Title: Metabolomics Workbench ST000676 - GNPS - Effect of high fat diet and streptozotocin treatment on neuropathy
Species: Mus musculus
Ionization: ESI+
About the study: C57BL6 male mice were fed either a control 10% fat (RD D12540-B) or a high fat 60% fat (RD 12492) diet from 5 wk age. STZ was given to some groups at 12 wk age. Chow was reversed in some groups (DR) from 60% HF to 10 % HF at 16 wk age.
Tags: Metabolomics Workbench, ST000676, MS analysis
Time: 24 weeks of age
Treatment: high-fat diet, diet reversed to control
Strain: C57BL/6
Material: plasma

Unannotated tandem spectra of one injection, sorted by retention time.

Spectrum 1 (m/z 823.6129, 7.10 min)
(184.0729,59)
(185.0755,8)
(607.5704,5)
(640.5433,5)
(651.5380,9)
(682.5920,4)
(764.5356,7)
(765.6208,4)
(775.5297,11)
(811.6165,3)
(812.6238,100)
(813.6252,5)

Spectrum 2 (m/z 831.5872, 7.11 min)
(184.0715,5)
(464.3290,1)
(506.3630,5)
(528.3461,6)
(603.5377,1)
(629.5247,1)
(629.5471,2)
(678.4717,1)
(689.4476,1)
(689.4663,3)
(744.6254,1)
(772.5216,2)
(773.6306,14)
(786.6054,1)
(802.6150,1)
(812.6189,2)
(812.6458,1)
(813.4726,2)
(813.6728,1)
(820.6567,1)
(824.5955,1)
(825.6301,1)
(831.5912,100)

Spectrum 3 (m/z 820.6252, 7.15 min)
(184.0726,20)
(762.6037,95)
(820.6292,100)

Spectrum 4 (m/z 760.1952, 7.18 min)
(125.0001,3)
(184.0732,100)
(185.0757,8)

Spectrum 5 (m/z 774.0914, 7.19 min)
(146.9802,3)
(184.0731,51)
(185.0773,5)
(579.5422,3)
(580.5411,2)
(601.5230,10)
(602.5165,7)
(612.6089,3)
(725.5156,14)
(726.5167,7)
(726.5454,4)
(762.6054,100)
(763.6041,100)
(764.6273,2)
(774.0969,24)

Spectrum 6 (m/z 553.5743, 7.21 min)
(252.2686,10)
(253.2727,9)
(264.2688,69)
(265.2723,70)
(270.2790,2)
(271.2837,2)
(282.2795,14)
(283.2834,15)
(505.5193,9)
(517.5197,29)
(535.5296,100)

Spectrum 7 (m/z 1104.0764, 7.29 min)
(184.0837,2)
(264.2611,2)
(264.2732,4)
(498.3384,9)
(499.3500,3)
(516.5360,7)
(534.5273,100)
(552.5059,3)
(552.5406,47)
(579.5325,2)
(580.5256,3)
(580.5594,4)
(720.6084,4)
(721.5688,3)
(788.5679,2)
(788.6108,12)
(788.6454,7)
(789.6118,28)
(789.6522,11)
(790.6140,5)
(790.6425,7)
(791.6008,5)
(791.6289,3)
(800.6506,4)
(801.6294,2)
(810.5869,10)
(810.6161,11)
(811.5969,20)
(812.5946,2)
(812.6191,7)
(813.6243,10)
(814.6069,3)
(1104.0771,37)

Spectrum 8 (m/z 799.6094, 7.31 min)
(184.0726,36)
(185.0768,4)
(605.5484,3)
(627.5394,8)
(751.5300,11)
(788.6224,100)
(789.6305,4)

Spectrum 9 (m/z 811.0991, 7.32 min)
(124.9990,2)
(184.0728,100)
(605.5518,2)
(627.5305,9)
(628.5397,3)
(751.5233,12)
(752.5364,5)
(788.6211,7)
(793.6631,6)
(809.0846,4)
(811.1030,12)

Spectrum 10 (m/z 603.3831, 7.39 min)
(279.1181,100)
(335.1694,37)

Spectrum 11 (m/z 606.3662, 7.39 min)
(159.0798,7)
(193.0410,5)
(205.0400,5)
(213.1639,8)
(214.1673,7)
(215.1425,17)
(216.1461,14)
(223.0512,38)
(224.0543,21)
(225.0667,5)
(241.0625,11)
(242.0651,6)
(243.1739,8)
(244.1768,8)
(271.2056,36)
(272.2094,46)
(279.1145,100)
(280.1183,87)
(297.1248,17)
(298.1288,15)
(305.0327,5)
(335.1778,74)
(336.1814,96)
(343.0866,14)
(344.0901,11)
(354.1903,5)
(361.0949,10)
(362.1001,7)
(400.1523,5)
(418.1628,6)
(438.1322,8)
(493.1936,7)
(494.1960,22)
(549.2538,7)
(550.2584,40)
(604.3911,12)

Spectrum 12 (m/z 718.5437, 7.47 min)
(184.0735,9)
(307.3046,3)
(401.3410,3)
(429.3734,100)
(430.3826,5)
(445.3664,54)
(503.4215,3)
(557.1454,3)
(577.5553,23)
(603.5424,5)
(616.1832,18)
(617.1736,8)

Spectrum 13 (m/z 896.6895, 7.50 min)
(184.0740,6)
(836.6123,3)
(838.6348,100)
(896.6767,40)

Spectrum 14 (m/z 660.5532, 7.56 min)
(263.2403,1)
(269.2253,1)
(271.2408,2)
(287.2347,3)
(289.2542,2)
(311.2561,3)
(335.2569,1)
(337.2744,29)
(339.2896,17)
(353.3500,1)
(361.2747,6)
(363.2904,13)
(365.3163,1)
(389.3006,3)
(417.3770,1)
(531.4111,1)
(600.4844,1)
(625.4262,1)
(625.5229,23)
(642.5439,3)
(643.5309,43)
(660.5587,100)

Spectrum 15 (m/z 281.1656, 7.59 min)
(121.0275,4)
(122.0330,3)
(123.0331,4)
(149.0222,52)
(150.0256,87)
(151.0275,100)
(205.0880,5)
(206.0891,8)
(207.0908,19)
(281.1638,29)

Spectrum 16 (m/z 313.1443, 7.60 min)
(65.0365,2)
(81.0672,3)
(82.0646,2)
(84.0791,2)
(91.0534,58)
(98.9794,2)
(138.0656,3)
(149.0237,100)
(149.1324,4)
(152.0325,3)
(205.0871,26)
(212.0597,3)
(212.1344,9)
(239.0683,11)
(269.0314,12)
(296.2015,7)

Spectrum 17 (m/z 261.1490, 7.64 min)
(98.9749,100)
(99.9794,34)
(139.9993,8)
(142.0306,24)
(158.9993,17)
(159.9984,26)
(202.1071,38)

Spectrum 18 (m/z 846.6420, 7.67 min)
(184.0721,23)
(185.0747,2)
(787.6776,5)
(788.6050,5)
(788.6750,90)
(846.6447,100)

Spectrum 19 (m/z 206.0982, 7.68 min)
(105.0734,4)
(149.0219,51)
(150.0257,100)
(164.9740,11)
(171.0899,42)
(171.1084,11)
(189.1047,23)

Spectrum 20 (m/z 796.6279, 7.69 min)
(184.0745,3)
(250.2512,4)
(264.2674,3)
(586.5947,3)
(598.5987,4)
(600.6263,1)
(607.5429,1)
(607.5764,1)
(616.6049,15)
(634.5943,1)
(634.6219,2)
(737.5456,7)
(778.6578,32)
(779.6116,1)
(796.6304,100)

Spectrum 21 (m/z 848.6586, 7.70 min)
(184.0727,15)
(790.6361,76)
(848.6605,100)

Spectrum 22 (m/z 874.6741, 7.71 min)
(184.0730,15)
(787.6721,24)
(815.6969,7)
(816.6698,86)
(874.6759,100)

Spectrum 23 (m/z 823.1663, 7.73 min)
(184.0730,5)
(626.5801,5)
(626.6041,3)
(627.5919,6)
(652.6061,11)
(653.6095,8)
(750.5837,19)
(751.5711,10)
(751.6129,6)
(776.5995,18)
(777.6009,15)
(809.6562,100)
(810.6559,98)
(823.1571,49)

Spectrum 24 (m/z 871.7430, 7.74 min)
(184.0728,13)
(813.6884,100)
(871.7426,21)

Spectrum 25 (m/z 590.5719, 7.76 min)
(89.0601,2)
(133.0845,4)
(151.0970,1)
(177.1109,1)
(195.1216,21)
(377.3218,3)
(377.3431,1)
(391.3454,3)
(446.3629,1)
(573.3935,3)
(588.6849,1)
(590.5734,100)

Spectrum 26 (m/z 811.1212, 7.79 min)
(146.9813,3)
(184.0729,35)
(185.0758,3)
(587.6046,2)
(626.5829,10)
(627.5866,64)
(628.5214,3)
(628.5870,11)
(750.5714,8)
(751.5830,100)
(752.5789,21)
(786.5816,3)
(808.5760,7)
(811.1245,14)

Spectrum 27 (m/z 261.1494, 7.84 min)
(98.9748,100)
(159.0280,77)
(178.0414,43)
(244.1468,13)

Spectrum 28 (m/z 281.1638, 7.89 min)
(121.0261,3)
(122.0322,3)
(123.0342,3)
(149.0224,64)
(150.0263,84)
(151.0277,100)
(205.0853,4)
(206.0884,8)
(207.0930,20)
(281.1646,29)

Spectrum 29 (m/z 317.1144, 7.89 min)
(59.0654,1)
(98.9721,3)
(102.0938,1)
(128.9488,3)
(246.2302,2)
(256.9643,15)
(258.2431,1)
(264.2426,1)
(275.1780,3)
(299.2178,1)
(299.2281,4)
(317.1166,100)

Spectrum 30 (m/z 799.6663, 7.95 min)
(113.1294,2)
(149.0213,23)
(167.0267,6)
(167.0342,4)
(168.0353,5)
(184.0748,26)
(264.2614,4)
(279.1514,8)
(375.2343,12)
(391.2831,100)
(392.2890,81)
(408.3271,4)
(429.3698,7)
(586.5664,3)
(604.6218,7)
(766.6450,4)
(766.6746,6)
(777.6076,4)

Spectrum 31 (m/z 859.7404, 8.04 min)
(184.0727,16)
(737.4484,5)
(758.5762,2)
(799.5791,2)
(799.6450,7)
(801.6133,2)
(801.6904,100)
(823.6801,2)
(824.6693,5)
(837.6819,2)
(842.6116,2)
(856.9872,3)

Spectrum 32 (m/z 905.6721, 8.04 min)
(640.6010,3)
(764.5972,13)
(823.6633,63)
(905.6757,100)

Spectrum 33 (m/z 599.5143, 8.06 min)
(59.0625,11)
(187.0347,2)
(231.0979,20)
(298.2837,2)
(314.2784,1)
(321.2506,3)
(342.3194,2)
(351.1709,2)
(369.3471,1)
(453.3311,11)
(453.3597,6)
(510.3831,5)
(510.4103,5)
(525.3864,4)
(581.5473,12)
(581.5735,3)
(582.3979,2)
(582.4711,3)
(599.5161,100)

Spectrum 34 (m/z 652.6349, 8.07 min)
(59.0617,5)
(88.1101,1)
(261.1227,1)
(268.2668,1)
(301.1509,3)
(304.2931,1)
(337.2791,2)
(355.3210,1)
(379.2865,1)
(407.3074,1)
(565.5690,2)
(576.5696,3)
(586.5983,1)
(594.5936,1)
(616.6328,2)
(617.4847,1)
(617.5356,1)
(617.6393,2)
(634.5882,2)
(634.6213,12)
(635.5633,1)
(652.6365,100)

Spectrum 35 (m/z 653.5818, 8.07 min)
(59.0622,100)
(88.1132,34)
(264.2710,19)
(301.1442,33)
(379.2832,12)
(408.3107,19)
(552.5576,11)
(576.5609,23)
(577.5729,6)
(635.6060,30)
(635.6250,76)
(635.6598,51)
(636.4905,6)

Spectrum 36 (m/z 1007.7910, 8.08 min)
(199.0784,5)
(219.1756,18)
(220.1759,12)
(255.1388,19)
(256.1415,12)
(311.2029,21)
(312.2040,20)
(313.2005,6)
(413.2649,69)
(423.3307,3)
(424.3293,5)
(616.5547,5)
(616.5760,13)
(617.5145,100)
(617.5836,8)
(766.4398,4)
(800.5065,3)
(821.4833,3)
(822.5035,21)
(877.5532,7)
(878.5613,37)
(878.6035,7)
(933.6374,11)
(934.6257,58)
(947.5928,4)
(947.6472,6)
(990.6968,7)

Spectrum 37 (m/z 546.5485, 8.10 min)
(88.1090,1)
(89.0560,3)
(89.0668,2)
(133.0838,3)
(151.0957,25)
(247.2246,2)
(333.2964,4)
(347.3190,8)
(403.2341,2)
(428.3576,3)
(529.3530,1)
(529.3835,11)
(544.8034,1)
(546.5448,100)

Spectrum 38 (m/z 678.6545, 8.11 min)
(59.0614,6)
(109.1130,1)
(133.0819,1)
(177.1105,1)
(289.2442,1)
(369.3433,1)
(383.3202,1)
(580.5251,12)
(580.5475,13)
(618.1721,7)
(618.5461,1)
(661.4321,1)
(661.4676,2)
(676.3314,4)
(678.6476,100)

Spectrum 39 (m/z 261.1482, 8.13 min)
(98.9759,100)
(99.9767,25)
(141.0061,30)
(159.0015,24)
(160.0016,71)
(244.1180,10)

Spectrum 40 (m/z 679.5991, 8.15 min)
(59.0616,43)
(262.2486,5)
(292.2337,1)
(301.1458,2)
(369.3567,5)
(413.2837,2)
(581.5242,5)
(581.5565,8)
(603.5978,4)
(619.2159,3)
(662.4625,9)
(662.5152,8)
(679.5968,100)
